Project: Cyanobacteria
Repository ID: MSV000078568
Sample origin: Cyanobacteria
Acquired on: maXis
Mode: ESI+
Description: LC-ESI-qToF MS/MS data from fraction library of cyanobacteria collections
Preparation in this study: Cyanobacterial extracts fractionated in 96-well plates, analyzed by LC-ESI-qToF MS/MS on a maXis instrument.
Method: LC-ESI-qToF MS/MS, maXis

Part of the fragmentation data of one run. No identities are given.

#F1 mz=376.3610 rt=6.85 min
346.167[0.69]
344.162[0.61]
338.140[0.76]
332.173[0.64]
320.129[0.60]
282.852[0.68]
277.887[0.68]
264.118[0.67]
255.085[0.64]
254.138[0.61]
215.038[0.56]
187.224[0.65]
185.136[0.64]
171.067[0.57]
166.121[0.87]
157.084[0.59]
119.080[0.59]
107.082[1.00]

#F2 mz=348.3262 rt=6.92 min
346.239[1.00]
339.138[0.33]
334.279[0.95]
333.281[0.81]
332.295[0.56]
330.286[0.31]
326.762[0.32]
306.283[0.42]
291.158[0.33]
270.315[0.55]
268.023[0.32]
239.113[0.33]
214.100[0.31]
210.108[0.36]
202.086[0.31]
187.137[0.33]
155.088[0.33]
109.099[0.37]

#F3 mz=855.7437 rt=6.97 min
810.097[0.05]
696.898[0.05]
693.356[0.05]
559.276[0.06]
442.296[0.06]
441.323[0.11]
440.388[0.06]
440.319[0.28]
439.318[1.00]
438.299[0.09]
394.336[0.05]
313.057[0.05]
225.126[0.07]
223.091[0.06]
222.117[0.05]
191.103[0.06]
163.153[0.05]
133.100[0.05]

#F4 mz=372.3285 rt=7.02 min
370.332[1.00]
344.191[0.31]
333.199[0.31]
332.212[0.36]
331.190[0.30]
309.282[0.54]
304.896[0.31]
281.121[0.29]
268.163[0.30]
259.063[0.36]
257.723[0.30]
223.141[0.35]
183.150[0.34]
147.047[0.31]
137.060[0.30]
135.050[0.31]
109.097[0.29]
106.085[0.71]

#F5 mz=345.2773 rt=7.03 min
343.282[0.51]
343.225[0.87]
342.701[0.73]
337.943[0.51]
328.165[0.61]
300.149[0.54]
283.264[1.00]
257.142[0.49]
253.231[0.65]
240.224[0.53]
232.860[0.54]
214.105[0.49]
189.058[0.54]
175.998[0.62]
167.993[0.62]
158.098[0.49]
145.106[0.61]
124.005[0.51]

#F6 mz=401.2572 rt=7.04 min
401.261[0.47]
399.324[0.41]
363.303[0.44]
323.083[0.40]
302.245[1.00]
289.166[0.49]
285.085[0.51]
273.106[0.40]
269.190[0.42]
250.956[0.58]
240.190[0.47]
229.190[0.43]
193.017[0.55]
186.103[0.40]
171.144[0.46]
153.052[0.48]
119.084[0.39]
99.977[0.45]

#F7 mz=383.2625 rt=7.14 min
380.286[0.60]
371.217[0.66]
367.283[0.83]
363.307[0.94]
315.190[1.00]
300.167[0.62]
299.061[0.63]
298.188[0.72]
290.132[0.67]
269.148[0.85]
268.717[0.65]
258.161[0.75]
257.147[0.89]
206.063[0.60]
194.072[0.68]
173.134[0.59]
128.083[0.62]
124.054[0.71]

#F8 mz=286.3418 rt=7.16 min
284.330[1.00]
284.292[0.29]
277.165[0.19]
268.299[0.25]
264.140[0.20]
257.186[0.21]
253.206[0.21]
243.149[0.24]
229.127[0.19]
221.012[0.20]
220.935[0.22]
219.075[0.19]
217.118[0.20]
213.127[0.18]
207.158[0.17]
176.027[0.23]
121.062[0.31]
111.114[0.18]

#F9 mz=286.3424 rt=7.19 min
284.329[1.00]
279.125[0.14]
270.242[0.14]
268.298[0.14]
266.152[0.14]
263.176[0.14]
260.150[0.14]
258.151[0.14]
257.160[0.25]
210.115[0.16]
208.113[0.16]
207.146[0.14]
203.928[0.14]
200.092[0.14]
155.037[0.14]
144.101[0.16]
113.036[0.15]
111.114[0.16]

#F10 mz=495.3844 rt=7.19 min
495.385[0.36]
481.873[0.45]
474.335[0.44]
456.243[0.38]
455.309[0.41]
453.300[0.38]
405.855[0.45]
329.211[0.37]
309.201[0.52]
307.186[1.00]
297.180[0.36]
288.924[0.40]
263.160[0.53]
243.082[0.44]
221.044[0.44]
169.106[0.39]
163.120[0.40]
106.050[0.43]

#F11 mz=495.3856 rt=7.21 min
457.320[0.09]
455.816[0.09]
455.365[0.10]
443.234[0.10]
429.337[0.12]
396.132[0.09]
389.210[0.09]
380.775[0.09]
310.209[0.10]
309.202[0.35]
308.194[0.27]
307.186[1.00]
288.921[0.10]
268.084[0.09]
205.058[0.11]
197.130[0.11]
169.156[0.09]
121.029[0.09]

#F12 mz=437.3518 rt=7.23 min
434.296[0.91]
434.238[0.76]
410.305[0.51]
407.189[0.53]
364.708[0.69]
363.978[0.54]
311.158[0.49]
253.203[0.49]
250.197[0.57]
238.104[0.51]
221.059[0.55]
203.179[0.56]
192.881[0.54]
161.065[0.67]
151.132[0.58]
151.078[0.65]
146.965[0.52]
131.087[1.00]

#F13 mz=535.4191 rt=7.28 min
533.343[1.00]
533.303[0.54]
532.398[0.68]
493.261[0.76]
434.038[0.48]
415.004[0.39]
384.169[0.40]
372.217[0.43]
371.186[0.41]
358.184[0.54]
328.161[0.44]
298.121[0.43]
282.182[0.38]
275.182[0.38]
274.182[0.39]
269.150[0.40]
206.133[0.38]
121.103[0.52]

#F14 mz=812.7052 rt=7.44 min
809.571[0.12]
809.491[0.11]
475.290[0.12]
449.290[0.12]
447.256[0.15]
444.287[0.42]
443.285[1.00]
419.207[0.17]
403.166[0.11]
393.312[0.12]
374.300[0.24]
288.185[0.11]
262.175[0.14]
243.107[0.16]
239.734[0.10]
223.022[0.11]
221.124[0.11]
173.090[0.11]

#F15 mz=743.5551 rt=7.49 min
741.456[0.05]
741.413[0.04]
642.359[0.05]
641.365[0.11]
393.314[0.03]
392.311[0.04]
377.217[0.03]
375.303[0.19]
374.410[0.03]
374.301[1.00]
301.173[0.03]
299.166[0.02]
262.174[0.04]
231.140[0.03]
210.116[0.03]
195.112[0.02]
161.134[0.03]
151.110[0.04]

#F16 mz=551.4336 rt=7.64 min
549.355[1.00]
476.527[0.22]
437.299[0.23]
380.204[0.24]
377.141[0.22]
369.745[0.25]
352.163[0.22]
318.936[0.22]
311.255[0.23]
301.121[0.23]
288.919[0.28]
265.117[0.22]
220.935[0.23]
204.107[0.44]
181.095[0.24]
148.050[0.22]
135.049[0.22]
105.073[0.23]

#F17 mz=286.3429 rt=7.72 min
280.047[0.63]
268.296[0.71]
268.169[0.74]
266.194[0.63]
265.149[0.92]
253.145[0.75]
244.144[0.67]
241.140[0.62]
227.143[0.73]
226.133[0.68]
220.933[1.00]
212.117[0.71]
208.108[0.67]
197.111[0.73]
197.024[0.62]
191.791[0.62]
121.101[0.59]
120.032[0.84]

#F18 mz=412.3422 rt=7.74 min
397.310[0.23]
396.293[0.10]
395.290[0.22]
378.297[0.08]
377.320[0.13]
377.279[0.14]
376.315[1.00]
354.280[0.10]
293.091[0.08]
281.203[0.08]
229.121[0.10]
197.129[0.13]
182.105[0.09]
173.094[0.13]
135.082[0.12]
107.081[0.09]
105.005[0.09]
57.999[0.09]

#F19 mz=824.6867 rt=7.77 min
678.451[0.10]
669.255[0.09]
587.228[0.10]
579.590[0.10]
436.294[0.12]
435.286[0.10]
433.288[0.12]
432.319[0.11]
414.289[0.28]
413.297[0.24]
412.292[1.00]
393.288[0.11]
391.167[0.10]
377.316[0.21]
376.319[0.78]
373.212[0.09]
327.311[0.10]
149.093[0.10]

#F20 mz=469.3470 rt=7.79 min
467.539[0.72]
467.356[0.27]
466.531[0.91]
451.269[0.27]
450.353[0.22]
449.329[0.25]
431.316[0.27]
407.722[0.33]
371.385[0.25]
344.224[0.74]
343.225[1.00]
316.194[0.22]
299.738[0.23]
262.171[0.23]
245.281[0.25]
239.182[0.24]
217.986[0.26]
161.138[0.24]

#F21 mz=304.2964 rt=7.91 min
302.190[0.45]
284.175[0.71]
283.156[0.50]
282.159[0.45]
271.195[0.48]
270.164[1.00]
264.133[0.46]
261.144[0.93]
234.978[0.52]
233.114[0.45]
225.116[0.45]
222.116[0.48]
207.103[0.62]
201.118[0.45]
199.144[0.50]
145.015[0.44]
142.070[0.47]
95.084[0.45]

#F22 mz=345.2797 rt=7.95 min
343.218[1.00]
335.725[0.60]
333.111[0.70]
326.181[0.52]
326.127[0.62]
323.688[0.67]
322.171[0.60]
315.709[0.70]
306.206[0.53]
283.022[0.52]
276.147[0.52]
265.162[0.52]
255.872[0.63]
217.173[0.63]
209.004[0.54]
191.030[0.58]
169.101[0.52]
105.064[0.54]

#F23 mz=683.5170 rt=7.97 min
680.516[0.06]
545.233[0.05]
488.483[0.05]
415.738[0.06]
395.244[0.06]
355.217[0.14]
354.211[0.20]
353.260[0.09]
353.211[1.00]
353.053[0.05]
317.207[0.05]
308.222[0.05]
277.140[0.05]
272.126[0.05]
265.143[0.05]
235.087[0.05]
190.121[0.05]
159.080[0.05]

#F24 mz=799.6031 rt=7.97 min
613.329[0.07]
602.304[0.06]
477.318[0.08]
471.291[0.12]
470.296[0.46]
469.292[1.00]
408.108[0.06]
387.253[0.07]
358.669[0.06]
358.191[0.06]
345.229[0.06]
344.227[0.08]
343.215[0.05]
314.184[0.06]
275.092[0.09]
199.111[0.06]
161.100[0.05]
155.089[0.06]

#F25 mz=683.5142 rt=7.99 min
681.430[0.14]
681.381[0.12]
623.281[0.10]
596.243[0.09]
562.252[0.10]
435.258[0.11]
357.235[0.11]
355.208[0.09]
354.217[0.35]
353.258[0.17]
353.211[1.00]
351.249[0.10]
322.175[0.11]
306.087[0.10]
303.215[0.10]
293.213[0.10]
235.094[0.13]
106.995[0.09]

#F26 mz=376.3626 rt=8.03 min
374.300[1.00]
369.354[0.54]
357.118[0.57]
356.212[0.58]
331.239[0.54]
329.293[0.56]
319.870[0.60]
319.689[0.56]
313.679[0.59]
313.171[0.56]
309.663[0.53]
303.221[0.60]
296.175[0.60]
262.885[0.52]
217.109[0.73]
199.135[0.65]
189.019[0.81]
187.021[0.54]

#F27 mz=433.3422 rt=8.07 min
431.308[0.65]
431.274[0.49]
416.299[0.40]
415.280[1.00]
414.309[0.64]
397.298[0.40]
395.295[0.78]
387.246[0.42]
347.218[0.62]
337.336[0.48]
336.323[0.54]
323.183[0.54]
319.302[0.42]
297.128[0.43]
251.160[0.58]
226.947[0.45]
199.146[0.33]
187.073[0.50]

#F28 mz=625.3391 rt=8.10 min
565.238[1.00]
539.270[0.82]
538.256[0.76]
537.791[0.54]
524.257[0.69]
523.233[0.56]
511.228[0.53]
504.243[0.76]
503.238[0.60]
495.284[0.78]
493.256[0.73]
492.222[0.95]
450.216[0.54]
411.347[0.54]
345.242[0.69]
288.168[0.54]
203.039[0.51]
198.051[0.59]

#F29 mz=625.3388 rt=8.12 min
587.257[0.26]
567.322[0.27]
540.255[0.39]
538.262[1.00]
537.246[0.49]
521.259[0.37]
492.210[0.48]
474.257[0.26]
466.232[0.41]
453.214[0.35]
443.128[0.28]
380.169[0.26]
309.218[0.27]
261.142[0.26]
219.122[0.26]
153.068[0.25]
135.077[0.25]
109.067[0.26]

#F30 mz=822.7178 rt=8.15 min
471.295[0.16]
471.252[0.12]
470.295[0.41]
469.290[1.00]
469.240[0.17]
467.536[0.10]
467.301[0.11]
466.536[0.08]
432.157[0.09]
411.306[0.09]
377.321[0.21]
376.314[0.47]
323.154[0.08]
314.335[0.08]
259.036[0.08]
252.088[0.08]
183.115[0.08]
181.081[0.10]

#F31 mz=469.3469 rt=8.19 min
467.812[0.13]
467.534[1.00]
467.293[0.46]
466.530[0.70]
449.339[0.18]
417.264[0.12]
398.689[0.12]
357.659[0.12]
357.170[0.13]
348.178[0.13]
343.228[0.17]
340.162[0.18]
336.151[0.13]
335.068[0.12]
308.026[0.13]
269.052[0.14]
243.131[0.12]
193.005[0.14]

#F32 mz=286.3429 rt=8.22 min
284.320[0.48]
284.285[0.54]
273.964[0.58]
261.145[0.50]
256.162[0.52]
252.154[0.50]
251.810[0.44]
243.268[0.45]
240.220[0.51]
238.106[0.72]
237.152[1.00]
227.013[0.48]
207.897[0.49]
200.094[0.44]
199.164[0.50]
190.090[0.44]
184.891[0.57]
165.087[0.44]

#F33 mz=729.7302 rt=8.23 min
727.480[0.06]
727.433[0.08]
726.412[0.06]
699.408[0.05]
552.754[0.06]
526.322[0.04]
494.284[0.05]
431.297[0.05]
410.261[0.05]
378.326[0.06]
377.319[0.25]
376.317[1.00]
355.195[0.04]
251.128[0.04]
211.170[0.05]
207.132[0.04]
152.114[0.05]
139.073[0.04]

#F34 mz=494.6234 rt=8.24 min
473.286[0.55]
463.290[0.65]
455.305[0.64]
453.280[1.00]
437.198[0.83]
412.983[0.64]
385.707[0.62]
320.904[0.49]
271.273[0.59]
257.192[0.53]
250.148[0.68]
242.285[0.56]
242.028[0.56]
236.906[0.59]
191.151[0.53]
187.133[0.64]
167.032[0.55]
149.134[0.59]

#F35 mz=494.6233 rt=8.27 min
455.314[0.88]
453.296[1.00]
439.022[0.86]
422.259[0.88]
415.250[0.75]
383.704[0.81]
369.744[0.88]
366.159[0.80]
354.156[0.78]
343.182[0.85]
340.114[0.75]
228.151[0.85]
209.974[0.81]
205.023[0.88]
203.172[0.75]
145.069[0.80]
105.068[0.81]
95.081[0.75]

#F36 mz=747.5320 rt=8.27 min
745.485[1.00]
744.470[0.39]
743.470[0.61]
727.480[0.39]
643.383[0.38]
567.328[0.28]
539.299[0.37]
527.292[0.29]
513.240[0.29]
504.248[0.27]
471.280[0.33]
375.212[0.35]
357.196[0.49]
321.127[0.26]
315.196[0.37]
291.114[0.26]
181.121[0.28]
167.078[0.31]

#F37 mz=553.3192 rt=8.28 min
551.355[0.08]
514.305[0.06]
419.212[0.06]
378.184[0.07]
375.187[0.06]
359.204[0.07]
341.087[0.07]
316.226[0.10]
311.297[0.06]
300.197[0.27]
299.193[1.00]
299.135[0.06]
229.150[0.06]
225.166[0.07]
222.989[0.08]
210.104[0.05]
189.120[0.06]
127.111[0.07]

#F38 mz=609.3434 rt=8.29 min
607.249[0.28]
592.262[0.30]
591.260[1.00]
569.377[0.25]
561.237[0.30]
560.234[0.31]
559.232[0.48]
550.256[0.55]
549.250[0.29]
548.237[0.29]
531.238[0.94]
521.241[0.25]
515.241[0.50]
486.204[0.24]
477.225[0.33]
476.217[0.51]
475.203[0.26]
370.225[0.30]

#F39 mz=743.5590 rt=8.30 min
741.458[0.51]
643.372[0.43]
641.366[1.00]
616.358[0.35]
615.352[0.39]
581.303[0.45]
573.290[0.36]
571.319[0.35]
543.276[0.39]
530.370[0.32]
501.240[0.61]
432.305[0.31]
429.223[0.50]
407.200[0.37]
373.195[0.55]
359.149[0.40]
211.059[0.41]
89.888[0.35]

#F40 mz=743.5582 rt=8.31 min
741.458[0.56]
740.476[0.24]
739.431[0.25]
642.376[0.34]
641.365[0.29]
616.364[0.39]
615.347[1.00]
545.298[0.33]
543.280[0.33]
502.254[0.31]
501.256[0.28]
435.236[0.33]
397.288[0.24]
375.262[0.30]
373.199[0.40]
284.161[0.39]
277.206[0.29]
234.938[0.25]

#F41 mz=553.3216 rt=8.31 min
551.373[0.19]
551.358[0.23]
529.638[0.17]
467.304[0.18]
419.195[0.19]
394.690[0.20]
385.179[0.20]
372.113[0.23]
339.198[0.20]
300.189[0.19]
299.194[1.00]
285.168[0.18]
256.165[0.19]
204.115[0.16]
189.038[0.19]
181.124[0.18]
175.056[0.18]
155.092[0.18]

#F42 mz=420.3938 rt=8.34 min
418.347[0.26]
403.334[0.41]
402.331[0.87]
398.201[0.27]
357.188[0.26]
322.689[0.29]
312.180[0.26]
311.191[0.42]
290.209[0.88]
278.211[0.61]
264.187[0.38]
250.208[0.53]
249.204[1.00]
248.202[0.36]
207.152[0.28]
198.022[0.27]
192.131[0.26]
136.070[0.32]

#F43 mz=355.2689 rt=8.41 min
353.263[0.61]
339.352[0.55]
335.820[0.60]
323.767[0.61]
320.315[0.77]
320.291[0.86]
319.300[0.51]
254.249[0.50]
228.195[1.00]
223.206[0.50]
220.941[0.63]
209.194[0.95]
178.092[0.49]
175.150[0.52]
128.105[0.51]
121.106[0.51]
119.086[0.52]
112.123[0.50]

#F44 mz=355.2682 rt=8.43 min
342.697[0.34]
336.320[1.00]
320.303[0.69]
319.301[0.76]
313.288[0.49]
302.156[0.41]
301.288[0.38]
288.924[0.42]
228.200[0.80]
224.204[0.38]
220.932[0.34]
193.156[0.49]
179.138[0.33]
171.009[0.33]
111.100[0.39]
109.124[0.33]
95.084[0.36]
83.930[0.34]

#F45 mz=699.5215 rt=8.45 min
697.409[0.07]
677.302[0.05]
670.395[0.04]
661.289[0.11]
660.291[0.48]
659.286[1.00]
597.337[0.04]
539.811[0.04]
424.898[0.04]
416.258[0.04]
391.166[0.05]
376.324[0.04]
362.923[0.05]
331.154[0.04]
317.218[0.04]
299.195[0.04]
268.293[0.04]
259.076[0.04]

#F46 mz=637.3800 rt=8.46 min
582.245[0.56]
581.239[0.72]
565.245[0.12]
526.180[0.19]
525.230[0.15]
525.178[0.42]
469.117[0.33]
413.046[0.12]
403.225[0.12]
394.088[0.26]
393.086[0.85]
338.028[0.16]
337.020[1.00]
315.158[0.12]
297.235[0.12]
293.176[0.11]
239.044[0.22]
226.954[0.14]

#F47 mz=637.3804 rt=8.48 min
606.413[0.20]
582.238[0.50]
581.242[1.00]
538.254[0.22]
526.184[0.26]
525.178[0.25]
511.201[0.20]
494.257[0.23]
492.202[0.20]
469.115[0.28]
401.711[0.22]
393.085[0.61]
338.028[0.25]
337.021[0.91]
295.108[0.21]
236.150[0.19]
227.050[0.21]
226.948[0.22]

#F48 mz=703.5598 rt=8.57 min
701.458[1.00]
660.292[0.76]
659.297[0.85]
604.396[0.51]
585.416[0.42]
575.310[0.76]
542.330[0.55]
539.305[0.46]
535.310[0.46]
499.275[0.42]
411.213[0.45]
404.269[0.47]
373.158[0.42]
357.204[0.62]
319.152[0.66]
317.202[0.54]
217.146[0.44]
181.100[0.46]

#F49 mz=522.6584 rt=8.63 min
520.359[0.71]
505.337[0.73]
490.817[0.90]
460.938[0.78]
455.348[1.00]
438.307[0.75]
377.179[1.00]
374.294[0.88]
358.225[0.76]
347.195[0.85]
291.135[0.75]
281.080[0.71]
257.042[0.70]
250.952[0.76]
171.079[0.71]
146.105[0.90]
144.105[0.88]
128.056[0.85]

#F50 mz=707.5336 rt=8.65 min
705.479[0.46]
563.375[0.33]
542.318[1.00]
541.310[0.59]
444.250[0.33]
443.255[0.40]
432.247[0.56]
389.219[0.40]
389.184[0.32]
373.229[0.35]
361.197[0.80]
333.166[0.39]
319.146[0.33]
317.202[0.45]
295.148[0.31]
254.108[0.41]
188.118[0.31]
155.104[0.33]

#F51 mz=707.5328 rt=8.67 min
705.474[1.00]
644.482[0.32]
599.007[0.35]
542.312[0.56]
541.325[0.42]
514.307[0.49]
499.275[0.52]
473.280[0.87]
391.250[0.36]
373.232[0.43]
373.190[0.36]
358.217[0.32]
352.242[0.32]
347.151[0.37]
320.156[0.31]
261.117[0.36]
178.137[0.30]
125.098[0.32]

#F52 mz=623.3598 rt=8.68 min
605.271[0.79]
560.244[0.60]
559.226[0.42]
551.248[1.00]
550.257[0.42]
549.249[0.43]
548.235[0.44]
533.251[0.42]
532.250[0.39]
531.239[0.97]
492.247[0.41]
477.232[0.50]
429.827[0.44]
263.181[0.62]
262.208[0.38]
262.179[0.95]
262.131[0.41]
261.165[0.38]

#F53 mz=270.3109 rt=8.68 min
267.159[0.73]
267.123[0.85]
258.163[0.72]
249.155[0.72]
237.060[0.68]
230.134[0.73]
205.197[0.72]
202.138[0.75]
199.038[0.70]
195.134[0.90]
189.154[0.90]
162.097[0.75]
153.086[0.82]
153.061[1.00]
135.946[0.78]
135.042[0.93]
121.099[0.67]
93.092[0.93]

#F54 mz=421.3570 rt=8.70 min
419.289[0.28]
362.896[0.17]
359.205[0.26]
356.066[0.18]
354.704[0.17]
331.216[0.70]
323.090[0.19]
317.196[0.18]
313.207[1.00]
301.204[0.18]
295.197[0.47]
239.234[0.16]
213.103[0.16]
166.092[0.17]
121.101[0.19]
116.945[0.19]
107.085[0.36]
81.033[0.16]

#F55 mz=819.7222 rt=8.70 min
587.812[0.05]
466.535[0.04]
441.337[0.04]
440.324[0.08]
439.317[0.17]
427.334[0.05]
423.309[0.15]
422.310[0.33]
421.306[1.00]
419.280[0.04]
402.187[0.05]
374.220[0.05]
320.384[0.04]
300.203[0.04]
207.103[0.05]
207.034[0.04]
199.105[0.04]
147.114[0.04]

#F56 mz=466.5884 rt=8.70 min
446.297[0.29]
443.794[0.29]
435.291[0.29]
428.244[0.30]
423.315[0.44]
422.307[1.00]
413.723[0.26]
409.810[0.29]
404.757[0.29]
341.103[0.30]
327.930[0.25]
262.930[0.31]
255.174[0.25]
242.279[0.36]
213.130[0.30]
195.084[0.27]
185.078[0.25]
176.113[0.28]

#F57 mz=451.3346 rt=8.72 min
449.333[0.33]
448.275[0.31]
436.213[0.34]
372.129[0.36]
359.208[0.37]
354.336[0.37]
346.046[0.34]
344.231[0.39]
343.225[1.00]
323.304[0.32]
317.200[0.30]
296.264[0.41]
239.093[0.41]
222.128[0.33]
201.146[0.38]
171.123[0.33]
149.023[0.33]
141.980[0.34]

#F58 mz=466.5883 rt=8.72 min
445.314[0.47]
424.168[0.45]
422.313[1.00]
391.289[0.36]
386.102[0.34]
373.420[0.38]
331.196[0.39]
313.193[0.39]
298.024[0.34]
277.216[0.36]
262.927[0.41]
257.150[0.41]
257.128[0.36]
240.143[0.33]
221.085[0.40]
193.198[0.33]
180.996[0.39]
164.117[0.39]

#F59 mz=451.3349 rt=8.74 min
451.340[0.57]
449.236[0.77]
427.284[0.55]
423.332[0.59]
407.946[0.52]
407.267[0.60]
404.280[0.53]
381.306[0.56]
375.218[0.54]
351.696[0.54]
345.039[0.51]
344.230[0.86]
343.220[1.00]
332.222[0.54]
322.174[0.60]
316.151[0.69]
310.984[0.51]
285.168[0.79]

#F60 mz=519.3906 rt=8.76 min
517.525[0.54]
516.393[0.56]
516.358[0.64]
516.248[0.63]
501.344[0.64]
479.363[0.69]
476.960[0.60]
455.212[0.54]
394.294[0.58]
383.182[0.59]
315.292[0.63]
313.270[0.60]
293.281[0.54]
278.204[0.56]
270.306[1.00]
215.139[0.53]
187.084[0.53]
175.108[0.79]
